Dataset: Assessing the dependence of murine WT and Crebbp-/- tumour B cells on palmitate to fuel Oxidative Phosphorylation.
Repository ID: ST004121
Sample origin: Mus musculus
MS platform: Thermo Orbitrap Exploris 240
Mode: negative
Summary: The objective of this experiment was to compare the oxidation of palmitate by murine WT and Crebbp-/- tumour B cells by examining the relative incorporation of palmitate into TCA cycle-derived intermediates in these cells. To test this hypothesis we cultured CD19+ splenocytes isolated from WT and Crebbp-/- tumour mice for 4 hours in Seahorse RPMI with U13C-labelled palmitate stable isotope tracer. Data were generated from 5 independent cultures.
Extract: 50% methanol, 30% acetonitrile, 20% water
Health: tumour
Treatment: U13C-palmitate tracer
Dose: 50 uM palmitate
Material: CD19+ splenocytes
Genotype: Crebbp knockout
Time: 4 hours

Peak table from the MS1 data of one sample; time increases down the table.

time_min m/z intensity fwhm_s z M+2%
12.62 315.045 8.2e4 13 - -
12.62 295.034 4.2e4 13 - -
12.72 74.025 1.3e5 22 - -
12.73 193.026 4.3e5 30 - -
12.75 293.176 5.1e4 225 - -
12.78 272.883 4.1e5 4 - -
12.78 117.929 3.2e5 4 - -
12.78 192.911 2.0e5 4 - -
12.78 114.934 1.4e5 4 - -
12.78 118.927 9.3e4 5 - -
12.78 273.883 7.7e4 4 - -
12.78 196.910 5.8e4 6 - -
12.78 350.860 5.6e4 5 - -
12.78 118.918 5.4e4 6 - -
12.81 165.058 7.9e4 60 - -
12.83 195.033 1.3e5 6 - -
12.83 164.035 3.9e4 163 - -
12.89 116.929 6.9e5 5 - -
12.94 162.960 6.2e4 93 - -
12.98 195.033 1.1e5 40 - -
13.03 377.142 4.2e4 201 - -
13.08 117.929 2.1e5 4 - -
13.08 74.025 1.2e5 7 - -
13.08 114.934 8.6e4 4 - -
13.08 118.927 5.6e4 7 - -
13.17 272.883 6.0e5 4 - -
13.17 192.911 2.6e5 4 - -
13.17 273.883 1.3e5 4 - -
13.17 196.903 1.0e5 4 - -
13.17 350.860 6.1e4 5 - -
13.17 196.905 6.1e4 13 - -
13.19 73.030 3.8e5 89 - -
13.20 81.046 5.2e5 9 - -
13.20 162.960 6.2e4 20 - -
13.22 193.026 2.9e5 46 - -
13.27 74.994 1.3e5 275 - -
13.30 208.935 4.2e4 94 - -
13.33 74.025 1.4e5 15 - -
13.38 114.934 7.6e4 4 - -
13.48 268.071 6.4e4 214 - -
13.54 74.025 1.4e5 19 - -
13.58 408.891 4.7e4 112 - -
13.59 91.022 4.7e5 90 - -
13.63 581.262 4.3e4 254 - -
13.66 165.058 7.3e4 25 - -
13.69 406.902 1.6e5 100 1 -
13.69 195.033 6.9e4 30 - -
13.80 116.929 3.8e5 10 - -
13.84 580.258 1.5e5 298 - -
13.90 154.960 5.4e4 120 - -
13.92 272.883 2.8e5 4 - -
13.92 117.929 2.0e5 4 - -
13.92 114.934 9.6e4 4 - -
13.92 273.883 6.4e4 4 - -
13.92 118.927 4.5e4 8 - -
13.92 196.910 4.3e4 6 - -
13.95 328.925 1.9e5 115 1 -
13.95 234.926 4.6e4 255 - -
13.98 74.025 1.2e5 22 - -
13.98 165.058 6.6e4 33 - -
14.02 314.886 8.8e4 97 - -
14.03 250.948 2.3e5 113 - -
14.07 162.960 7.7e4 47 - -
14.08 90.971 2.9e5 283 - -
14.11 172.970 1.4e5 122 - -
14.15 162.960 8.6e4 10 - -
14.18 272.883 2.1e5 4 - -
14.23 332.896 4.9e4 82 - -
14.28 206.047 1.6e5 244 - -
14.36 272.883 1.9e5 4 - -
14.36 162.960 9.9e4 8 - -
14.42 272.883 3.4e5 4 - -
14.42 192.911 1.7e5 4 - -
14.42 196.903 8.1e4 4 - -
14.42 273.883 7.0e4 8 - -
14.45 162.960 1.1e5 7 - -
14.45 140.966 6.0e4 202 - -
14.45 305.994 4.5e4 122 - -
14.47 117.929 2.3e5 4 - -
14.47 114.934 9.7e4 4 - -
14.50 94.993 3.7e5 108 - -
14.50 156.943 1.2e5 137 - -
14.54 354.878 5.7e4 75 - -
14.57 254.919 1.3e5 121 - -
14.60 376.860 4.4e4 27 - -
14.62 162.960 2.4e5 9 - -
14.62 250.037 6.2e4 223 - -
14.63 194.906 6.4e5 11 - -
14.67 194.952 1.1e5 86 - -
14.67 294.911 6.0e4 45 - -
14.68 162.960 3.1e5 4 - -
14.70 117.929 1.1e5 4 - -
14.70 114.934 5.3e4 6 - -
14.71 222.915 1.6e5 53 - -
14.71 71.014 6.5e4 5 - -
14.73 196.936 5.2e4 27 - -
14.75 272.019 8.0e4 42 - -
14.78 204.913 6.1e4 25 - -
14.80 312.011 1.7e5 21 - -
14.80 180.958 1.6e5 52 1 16
14.81 262.907 1.5e5 21 - -
14.81 244.906 8.3e4 18 - -
14.81 300.917 4.7e4 16 - -
14.83 188.939 4.4e5 9 - -
14.83 224.916 1.7e5 24 - -
14.83 246.930 1.4e5 23 1 16
14.83 328.879 1.3e5 16 - -
14.83 352.894 8.4e4 16 - -
14.83 234.945 7.9e4 20 - -
14.84 264.908 1.5e5 18 - -
14.84 377.983 1.2e5 14 - -
14.84 394.851 9.7e4 11 - -
14.84 286.922 8.3e4 14 - -
14.84 310.878 7.7e4 16 - -
14.84 350.870 7.4e4 11 - -
14.86 94.993 3.7e5 22 - -
14.86 336.888 1.2e5 8 - -
14.86 304.901 8.3e4 10 - -
14.86 416.842 7.7e4 10 - -
14.86 330.880 7.6e4 13 - -
14.86 434.843 7.6e4 10 - -
14.86 483.947 4.7e4 13 - -
14.86 258.909 4.0e4 8 - -
14.88 436.845 1.5e5 8 - -
14.88 311.891 1.4e5 8 - -
14.88 74.025 1.4e5 48 - -
14.88 418.866 7.6e4 9 - -
14.88 417.975 7.4e4 12 - -
14.88 500.815 6.7e4 8 - -
14.88 611.956 3.9e4 9 - -
14.89 291.895 1.7e5 9 - -
14.89 396.861 1.5e5 7 - -
14.89 344.877 1.5e5 10 - -
14.89 370.872 1.5e5 10 - -
14.89 364.873 1.3e5 8 - -
14.89 303.903 1.1e5 8 - -
14.89 389.870 1.1e5 7 - -
14.89 120.972 9.6e4 27 - -
14.89 564.791 7.5e4 6 - -
14.89 373.885 6.0e4 9 - -
14.89 250.920 6.0e4 9 - -
14.89 456.834 5.0e4 6 - -
14.89 412.886 4.9e4 7 - -
14.89 589.912 4.6e4 9 - -
14.89 524.831 4.2e4 7 - -
14.91 450.841 1.6e5 7 - -
14.91 376.865 1.5e5 7 - -
14.91 397.859 1.4e5 7 - -
14.91 417.855 1.4e5 7 - -
14.91 409.867 1.4e5 7 2 -
14.91 462.849 1.2e5 7 - -
14.91 495.834 1.1e5 7 - -
14.91 556.806 1.1e5 8 - -
14.91 449.843 9.6e4 7 - -
14.91 641.776 9.4e4 9 - -
14.91 375.869 9.2e4 7 - -
14.91 503.823 9.0e4 7 - -
14.91 408.855 8.9e4 6 - -
14.91 323.883 8.4e4 7 - -
14.91 576.801 7.5e4 10 - -
14.91 384.876 7.3e4 13 - -
14.91 419.866 6.0e4 9 - -
14.91 621.796 6.0e4 7 - -
14.91 355.872 5.7e4 8 - -
14.91 476.837 5.0e4 7 - -
14.91 629.784 5.0e4 7 - -
14.91 283.906 4.9e4 8 - -
14.91 620.783 4.8e4 7 - -
14.91 331.894 4.6e4 6 - -
14.91 693.762 4.5e4 6 - -
14.91 522.806 4.5e4 7 - -
14.91 542.809 4.3e4 7 - -
14.91 606.780 4.0e4 5 - -
14.92 515.831 1.3e5 7 - -
14.92 609.788 1.1e5 9 - -
14.92 555.807 1.1e5 5 - -
14.92 548.817 1.1e5 6 - -
14.92 523.820 9.8e4 7 - -
14.92 482.829 8.7e4 6 - -
14.92 333.899 8.4e4 7 - -
14.92 661.772 8.1e4 7 - -
14.92 568.814 8.0e4 7 - -
14.92 670.755 7.9e4 7 - -
14.92 442.853 7.8e4 7 - -
14.92 588.794 7.8e4 7 - -
14.92 386.881 7.2e4 8 - -
14.92 630.784 7.1e4 8 - -
14.92 727.760 6.8e4 6 - -
14.92 452.852 6.6e4 7 - -
14.92 768.735 6.5e4 6 - -
14.92 558.817 6.3e4 7 - -
14.92 366.884 5.6e4 12 - -
14.92 470.837 5.5e4 6 - -
14.92 853.705 5.1e4 5 - -
14.92 735.749 5.1e4 9 - -
14.92 673.765 5.0e4 7 - -
14.92 664.782 4.3e4 6 - -
14.92 608.790 3.9e4 7 - -
14.94 747.740 8.4e4 5 - -
14.94 538.821 8.4e4 7 - -
